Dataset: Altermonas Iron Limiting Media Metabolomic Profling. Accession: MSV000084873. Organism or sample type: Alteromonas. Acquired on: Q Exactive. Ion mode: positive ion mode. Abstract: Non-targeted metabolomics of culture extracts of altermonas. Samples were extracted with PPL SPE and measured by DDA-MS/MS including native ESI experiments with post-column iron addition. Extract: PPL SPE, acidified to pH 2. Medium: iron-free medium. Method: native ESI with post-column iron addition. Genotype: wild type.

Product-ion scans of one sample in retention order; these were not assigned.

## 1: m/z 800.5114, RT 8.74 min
314.1771 | 100; 346.2037 | 49; 269.1207 | 12; 313.1821 | 8; 315.1813 | 7; 359.2346 | 5

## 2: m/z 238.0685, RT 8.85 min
238.0684 | 100; 138.0525 | 71; 197.1285 | 40; 169.1336 | 2

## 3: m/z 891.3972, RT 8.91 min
194.0812 | 100; 891.3926 | 38; 727.3460 | 28; 282.1801 | 23; 137.0235 | 20; 220.0775 | 18; 729.3446 | 16; 281.0258 | 13; 265.1550 | 13; 709.3341 | 11; 392.1830 | 7; 195.0858 | 6; 308.1788 | 6; 711.3429 | 6; 416.0346 | 5; 384.1530 | 5; 290.1652 | 5; 281.2205 | 5

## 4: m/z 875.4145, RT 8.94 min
194.0813 | 100; 727.3470 | 84; 843.3916 | 22; 282.1806 | 22; 709.3320 | 17; 220.0775 | 14; 137.0234 | 12; 195.0842 | 10; 265.1552 | 10; 573.3173 | 7; 438.1896 | 7; 439.1864 | 5; 392.1783 | 5; 446.1702 | 5; 281.0251 | 5; 442.2056 | 5; 283.1810 | 5; 400.1614 | 4

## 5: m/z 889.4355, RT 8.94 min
727.3470 | 100; 194.0811 | 77; 709.3383 | 26; 282.1812 | 23; 857.4081 | 22; 137.0234 | 16; 220.0772 | 15; 265.1537 | 12; 281.0248 | 10; 573.3175 | 9; 308.1771 | 7; 591.3222 | 5; 426.1815 | 5; 392.1796 | 5; 338.0819 | 5; 775.5798 | 4; 400.1631 | 4; 418.1800 | 3

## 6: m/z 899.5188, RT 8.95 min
194.0812 | 100; 438.1868 | 45; 899.5136 | 25; 137.0236 | 23; 282.1808 | 23; 265.1541 | 10; 285.1439 | 4; 396.1757 | 3; 302.1719 | 3

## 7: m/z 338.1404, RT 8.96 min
201.1080 | 100; 245.0981 | 12; 159.0611 | 10; 232.9284 | 6; 91.0548 | 5; 157.1010 | 4; 103.0545 | 4; 147.0612 | 4; 129.0700 | 3; 250.9377 | 3

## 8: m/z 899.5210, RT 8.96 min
194.0813 | 100; 438.1868 | 40; 282.1813 | 24; 899.5097 | 22; 137.0233 | 20; 265.1546 | 9; 881.4891 | 3; 302.1723 | 3

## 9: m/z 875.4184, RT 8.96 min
727.3479 | 100; 194.0814 | 96; 137.0232 | 33; 843.3945 | 30; 282.1822 | 26; 709.3329 | 17; 195.0844 | 17; 220.0778 | 13; 438.1849 | 8; 265.1552 | 8; 281.0237 | 8; 727.2263 | 7; 338.0831 | 7; 439.1898 | 7; 573.3170 | 7; 420.1772 | 7; 432.2495 | 7; 873.7221 | 6

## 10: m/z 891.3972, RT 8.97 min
194.0812 | 100; 727.3459 | 38; 891.3875 | 30; 282.1807 | 22; 220.0774 | 20; 729.3473 | 16; 265.1543 | 12; 137.0235 | 12; 709.3333 | 11; 281.0246 | 11; 573.3223 | 6; 728.3468 | 6; 392.1812 | 6; 691.3241 | 6; 195.0847 | 5; 351.0880 | 5

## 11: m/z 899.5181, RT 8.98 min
194.0813 | 100; 438.1874 | 42; 282.1815 | 24; 899.5135 | 21; 137.0236 | 16; 265.1544 | 7; 285.1424 | 3

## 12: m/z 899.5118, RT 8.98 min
194.0812 | 100; 438.1866 | 42; 282.1816 | 19; 899.5083 | 18; 137.0235 | 16; 265.1565 | 8; 302.1724 | 4; 211.1088 | 4; 324.1938 | 3

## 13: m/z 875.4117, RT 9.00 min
194.0813 | 100; 727.3484 | 79; 282.1823 | 27; 843.3900 | 25; 220.0771 | 21; 137.0230 | 16; 709.3352 | 16; 195.0845 | 12; 281.0267 | 10; 265.1543 | 10; 211.1069 | 9; 573.3200 | 8; 504.2497 | 6; 110.0623 | 6; 145.1184 | 5

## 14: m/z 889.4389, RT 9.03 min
727.3470 | 100; 194.0812 | 82; 857.4112 | 22; 282.1808 | 21; 709.3415 | 19; 220.0779 | 19; 137.0241 | 17; 281.0245 | 11; 573.3214 | 8; 727.2250 | 7; 308.1801 | 6; 265.1545 | 6; 392.1841 | 6; 426.1820 | 6; 673.3171 | 5; 629.3198 | 5; 338.0842 | 5; 195.0850 | 4

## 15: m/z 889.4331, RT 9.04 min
727.3469 | 100; 194.0813 | 86; 282.1814 | 22; 857.4072 | 21; 709.3322 | 21; 137.0235 | 16; 220.0775 | 15; 265.1548 | 9; 281.0242 | 7; 573.3254 | 7; 426.1854 | 6; 438.1852 | 6; 582.1926 | 6; 308.1779 | 5; 586.8139 | 5; 845.0255 | 5; 191.1319 | 5; 120.1487 | 5

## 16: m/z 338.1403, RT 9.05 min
201.1080 | 100; 245.0980 | 17; 232.9282 | 17; 159.0608 | 9; 250.9390 | 8; 103.0546 | 5; 91.0548 | 5; 147.0611 | 5; 157.1012 | 4; 191.0511 | 4; 129.0701 | 4; 289.0878 | 3; 214.9168 | 3

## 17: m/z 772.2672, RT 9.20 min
728.2816 | 100; 284.1043 | 52; 420.1223 | 38; 574.2537 | 20; 354.1127 | 11; 336.0981 | 11; 335.0911 | 10; 591.2592 | 9; 455.2407 | 9; 726.9481 | 8; 535.1384 | 7; 353.8278 | 7; 350.6554 | 6; 429.8038 | 6; 100.9028 | 6; 85.0150 | 6

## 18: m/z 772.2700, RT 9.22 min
728.2829 | 100; 284.1052 | 46; 420.1224 | 31; 574.2513 | 18; 591.2576 | 16; 336.1003 | 8; 592.2637 | 7; 705.0181 | 6; 263.7508 | 6; 352.1658 | 6; 194.0807 | 6; 249.2122 | 6; 606.6271 | 6; 94.9132 | 6; 255.9427 | 6; 131.0680 | 5
